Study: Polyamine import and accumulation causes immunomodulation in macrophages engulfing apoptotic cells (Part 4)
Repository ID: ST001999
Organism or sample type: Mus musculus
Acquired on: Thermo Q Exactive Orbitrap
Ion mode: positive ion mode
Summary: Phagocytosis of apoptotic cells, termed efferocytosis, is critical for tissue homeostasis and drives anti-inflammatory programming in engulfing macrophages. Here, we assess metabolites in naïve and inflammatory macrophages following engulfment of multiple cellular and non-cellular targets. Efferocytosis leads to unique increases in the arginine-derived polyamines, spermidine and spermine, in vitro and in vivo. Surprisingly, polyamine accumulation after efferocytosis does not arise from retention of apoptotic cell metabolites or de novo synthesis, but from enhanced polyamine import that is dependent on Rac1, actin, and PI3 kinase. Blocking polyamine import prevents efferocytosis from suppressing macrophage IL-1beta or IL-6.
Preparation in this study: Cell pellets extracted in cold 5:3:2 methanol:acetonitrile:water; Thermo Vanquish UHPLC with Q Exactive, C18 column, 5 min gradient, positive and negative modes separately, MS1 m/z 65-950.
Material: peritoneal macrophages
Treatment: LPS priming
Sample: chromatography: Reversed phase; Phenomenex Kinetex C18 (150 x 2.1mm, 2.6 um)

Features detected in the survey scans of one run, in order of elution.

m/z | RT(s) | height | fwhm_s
238.145 | 66 | 6.0e4 | 10
101.079 | 66 | 5.6e4 | 6
303.921 | 66 | 5.0e4 | 7
139.049 | 66 | 4.7e4 | 6
176.972 | 66 | 4.3e5 | 47
185.983 | 66 | 3.8e5 | 26
145.035 | 66 | 3.0e5 | 47
138.995 | 66 | 2.6e5 | 42
114.074 | 66 | 1.3e5 | 10
181.993 | 66 | 8.1e4 | 16
204.966 | 66 | 7.9e4 | 23
142.061 | 66 | 5.1e4 | 2
69.071 | 66 | 4.6e4 | 4
154.086 | 67 | 5.4e4 | 4
197.117 | 67 | 4.9e4 | 2
153.077 | 67 | 6.9e4 | 17
105.043 | 67 | 6.2e4 | 3
120.024 | 68 | 1.1e5 | 7
250.147 | 68 | 8.4e4 | 60
217.154 | 68 | 5.9e4 | 9
175.090 | 68 | 5.0e4 | 10
156.077 | 68 | 4.5e4 | 3
160.969 | 68 | 5.0e4 | 4
100.932 | 68 | 4.6e4 | 4
137.082 | 69 | 6.1e4 | 7
110.522 | 69 | 8.6e5 | 4
148.977 | 69 | 2.7e5 | 46
209.946 | 69 | 1.4e5 | 38
176.013 | 69 | 7.8e4 | 39
128.019 | 69 | 6.5e4 | 15
173.128 | 69 | 4.8e4 | 4
128.118 | 70 | 5.2e4 | 8
103.032 | 70 | 5.2e4 | 5
213.112 | 70 | 4.5e4 | 3
159.076 | 70 | 4.4e4 | 5
139.982 | 70 | 4.9e5 | 39
83.058 | 70 | 1.8e5 | 16
113.960 | 70 | 4.7e4 | 2
346.017 | 70 | 1.2e5 | 8
87.045 | 70 | 1.1e5 | 60
170.957 | 70 | 4.9e4 | 2
383.982 | 71 | 4.5e5 | 25
162.998 | 71 | 1.7e5 | 19
114.074 | 71 | 1.2e5 | 6
166.991 | 71 | 7.1e4 | 12
444.988 | 71 | 6.2e4 | 14
202.143 | 71 | 5.8e4 | 12
186.131 | 71 | 4.0e4 | 3
403.967 | 72 | 1.8e5 | 28
74.024 | 72 | 5.2e4 | 7
153.127 | 72 | 5.7e4 | 7
159.113 | 73 | 7.5e5 | 54
443.985 | 73 | 3.9e5 | 26
391.283 | 73 | 1.1e5 | 60
138.986 | 73 | 5.5e4 | 2
185.117 | 73 | 5.4e4 | 5
83.086 | 73 | 5.0e4 | 10
171.076 | 73 | 4.2e4 | 3
158.003 | 73 | 2.2e5 | 43
465.967 | 73 | 1.3e5 | 19
379.990 | 73 | 1.2e5 | 17
155.012 | 73 | 1.1e5 | 44
141.978 | 73 | 7.3e4 | 18
118.032 | 73 | 5.8e4 | 9
102.038 | 73 | 4.6e4 | 8
130.123 | 73 | 4.5e4 | 5
97.065 | 73 | 5.5e4 | 13
132.531 | 73 | 4.0e4 | 3
81.521 | 74 | 6.8e5 | 59
190.993 | 74 | 8.5e4 | 18
172.133 | 74 | 4.4e4 | 2
382.988 | 74 | 1.9e5 | 19
137.081 | 74 | 5.7e4 | 1
201.018 | 74 | 5.7e4 | 6
224.987 | 74 | 4.9e4 | 3
350.020 | 74 | 4.7e4 | 2
197.117 | 74 | 5.3e4 | 5
103.032 | 74 | 4.8e4 | 1
136.112 | 75 | 4.2e4 | 4
131.118 | 75 | 5.3e5 | 55
137.096 | 75 | 5.0e4 | 15
142.061 | 75 | 4.7e4 | 6
488.998 | 76 | 1.8e5 | 22
405.964 | 76 | 6.2e4 | 18
111.541 | 76 | 1.8e5 | 41
346.025 | 76 | 1.1e5 | 9
346.030 | 76 | 9.2e4 | 25
484.964 | 76 | 5.4e4 | 8
303.920 | 76 | 5.4e4 | 4
175.090 | 76 | 4.3e4 | 2
69.071 | 76 | 4.5e4 | 3
141.055 | 76 | 4.2e4 | 3
712.991 | 77 | 4.5e4 | 2
102.128 | 77 | 4.5e4 | 5
191.971 | 77 | 4.3e4 | 5
470.987 | 77 | 9.2e4 | 20
122.020 | 77 | 7.8e4 | 48
447.971 | 77 | 5.1e4 | 5
132.531 | 77 | 4.6e4 | 3
302.019 | 77 | 4.6e5 | 24
